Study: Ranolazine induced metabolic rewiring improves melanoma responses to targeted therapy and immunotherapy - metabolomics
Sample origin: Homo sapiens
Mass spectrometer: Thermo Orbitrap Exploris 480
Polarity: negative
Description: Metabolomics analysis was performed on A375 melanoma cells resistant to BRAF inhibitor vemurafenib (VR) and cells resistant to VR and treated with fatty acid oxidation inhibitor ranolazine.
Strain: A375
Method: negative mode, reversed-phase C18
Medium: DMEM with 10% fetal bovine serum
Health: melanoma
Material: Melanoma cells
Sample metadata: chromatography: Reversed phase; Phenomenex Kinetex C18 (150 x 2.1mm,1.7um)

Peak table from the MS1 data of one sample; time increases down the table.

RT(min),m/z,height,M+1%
1.92,359.066,4.9e5,-
1.92,171.139,2.2e5,-
1.92,431.192,1.9e5,-
1.92,310.164,1.8e5,-
1.92,238.102,1.0e5,-
1.92,324.179,9.7e4,-
1.92,103.040,9.3e4,-
1.92,355.140,8.3e4,-
1.92,267.160,7.5e4,-
1.92,619.289,6.9e5,32
1.92,373.150,2.2e5,-
1.92,309.153,1.2e5,-
1.92,374.190,7.8e4,-
1.92,464.315,7.7e4,-
1.92,225.150,6.6e4,-
1.92,223.118,3.7e5,-
1.92,371.207,1.8e5,-
1.92,285.207,8.9e4,-
1.92,273.171,6.0e4,-
1.92,341.124,5.5e4,-
1.93,333.135,3.5e5,-
1.93,144.045,2.5e5,-
1.93,350.125,2.0e5,-
1.93,365.140,2.0e5,-
1.93,277.184,1.8e5,-
1.93,347.151,1.3e5,-
1.93,119.947,9.3e4,-
1.93,325.129,7.4e4,-
1.93,489.234,7.3e4,-
1.93,239.092,3.1e5,-
1.93,201.150,2.1e5,-
1.93,361.187,1.7e5,-
1.93,445.208,1.5e5,-
1.93,185.155,1.4e5,-
1.93,359.207,1.3e5,-
1.93,313.115,1.2e5,-
1.93,199.170,1.2e5,-
1.93,641.091,1.1e5,-
1.93,345.192,1.1e5,-
1.93,479.301,1.0e5,-
1.93,360.175,9.2e4,-
1.93,298.119,6.8e4,-
1.93,271.228,5.8e4,-
1.93,97.030,5.3e4,-
1.93,434.203,5.1e4,-
1.94,146.966,5.5e5,-
1.94,417.213,3.3e5,21
1.94,403.197,3.0e5,25
1.94,321.220,1.7e5,-
1.94,256.236,1.7e5,-
1.94,366.221,1.5e5,-
1.94,459.224,1.2e5,-
1.94,159.103,5.8e4,-
1.94,475.218,5.4e4,-
1.94,222.121,5.5e5,-
1.94,357.192,2.8e5,-
1.94,317.197,2.2e5,-
1.94,321.174,2.1e5,-
1.94,249.150,1.2e5,-
1.94,123.902,8.9e4,-
1.94,100.934,8.2e4,-
1.94,209.103,8.1e4,-
1.94,405.177,7.4e4,-
1.94,275.169,6.3e4,-
1.94,263.129,5.9e4,-
1.95,571.289,2.3e5,-
1.95,555.273,2.0e5,-
1.95,419.229,1.0e5,-
1.95,275.114,8.8e4,-
1.95,475.255,7.7e4,-
1.95,129.092,4.3e5,-
1.95,587.308,1.8e5,-
1.95,323.169,1.5e5,-
1.95,447.144,1.3e5,-
1.95,197.118,1.0e5,-
1.95,461.239,9.4e4,-
1.95,641.370,8.0e4,-
1.95,99.009,6.9e4,-
1.95,420.188,6.2e4,-
1.95,431.247,5.1e4,-
1.96,243.160,6.1e5,12
1.96,279.164,5.8e5,14
1.96,379.156,5.3e5,-
1.96,291.200,1.9e5,-
1.96,305.033,1.7e5,-
1.96,522.284,1.7e5,-
1.96,325.166,1.3e5,-
1.96,396.146,1.3e5,-
1.96,211.134,1.2e5,-
1.96,369.127,1.1e5,-
1.96,762.522,8.7e4,-
1.96,496.268,6.6e4,-
1.96,295.155,6.5e4,-
1.96,467.148,6.2e4,-
1.96,251.113,6.0e4,-
1.96,477.177,4.4e5,31
1.96,160.936,3.7e5,-
1.96,597.305,3.6e5,32
1.96,253.145,3.6e5,-
1.96,138.020,2.5e5,-
1.96,159.939,1.3e5,-
1.96,209.155,1.2e5,-
1.96,279.124,1.2e5,-
1.96,269.249,6.7e4,-
1.96,494.167,5.5e4,-
1.97,359.171,5.3e5,-
1.97,287.186,2.0e5,-
1.97,401.218,1.7e5,-
1.97,333.192,1.3e5,-
1.97,347.208,1.3e5,-
1.97,223.125,9.5e4,-
1.97,270.208,7.7e4,-
1.97,410.237,1.1e5,-
1.97,481.246,7.2e4,-
1.97,131.035,6.9e4,-
1.97,386.237,6.7e4,-
1.97,401.182,2.3e5,20
1.97,271.155,2.2e5,-
1.97,150.002,1.9e5,-
1.97,337.184,1.4e5,-
1.97,343.213,1.3e5,-
1.97,389.237,9.8e4,-
1.97,814.560,7.8e4,-
1.97,471.224,7.2e4,-
1.97,346.159,6.8e4,-
1.97,467.207,6.3e4,-
1.97,463.255,5.9e4,-
1.97,284.103,5.9e4,-
1.97,186.114,5.6e4,-
1.98,393.172,6.0e5,23
1.98,389.292,4.7e5,34
1.98,299.114,3.5e5,-
1.98,389.182,3.2e5,25
1.98,683.326,3.2e5,-
1.98,415.197,3.0e5,-
1.98,284.268,2.2e5,-
1.98,331.176,2.1e5,-
1.98,475.070,1.6e5,-
1.98,305.216,1.5e5,-
1.98,419.283,1.5e5,-
1.98,808.512,1.5e5,-
1.98,367.262,1.2e5,-
1.98,399.202,1.2e5,-
1.98,461.159,1.1e5,-
1.98,405.213,1.1e5,-
1.98,201.906,9.8e4,-
1.98,435.278,9.8e4,-
1.98,447.224,8.7e4,-
1.98,585.305,8.4e4,-
1.98,427.198,7.1e4,-
1.98,441.214,7.0e4,-
1.98,503.250,5.7e4,-
1.98,601.324,6.3e5,25
1.98,421.226,4.1e5,-
1.98,373.129,3.5e5,29
1.98,377.290,2.8e5,-
1.98,419.192,2.5e5,-
1.98,433.208,2.1e5,-
1.98,341.174,2.0e5,-
1.98,429.213,2.0e5,-
1.98,457.246,1.5e5,-
1.98,410.162,1.4e5,-
1.98,211.127,1.4e5,-
1.98,413.182,1.3e5,-
1.98,208.105,1.3e5,-
1.98,463.307,1.2e5,-
1.98,473.239,1.0e5,-
1.98,273.075,1.0e5,-
1.98,355.213,1.0e5,-
1.98,383.143,9.5e4,-
1.98,180.924,9.0e4,-
1.98,757.916,8.5e4,-
1.98,373.242,8.2e4,-
1.98,527.253,8.1e4,-
1.98,483.273,7.7e4,-
1.98,297.171,7.1e4,-
1.98,455.267,6.9e4,-
1.98,405.249,6.2e4,-
1.98,422.258,5.7e4,-
1.99,419.135,6.8e5,-
1.99,329.197,4.1e5,-
1.99,323.190,2.7e5,-
1.99,352.202,1.7e5,-
1.99,655.386,1.5e5,-
1.99,332.174,1.2e5,-
1.99,459.260,1.1e5,-
1.99,475.175,1.0e5,-
1.99,421.299,7.5e4,-
1.99,787.533,3.6e5,-
1.99,519.391,3.0e5,33
1.99,366.222,2.8e5,-
1.99,365.265,2.4e5,-
1.99,377.299,1.6e5,-
1.99,482.756,1.5e5,55
1.99,375.257,1.4e5,-
1.99,782.496,1.1e5,-
1.99,373.223,7.9e4,-
2.00,299.187,4.6e5,-
2.00,134.895,4.4e5,-
2.00,509.288,3.9e5,-
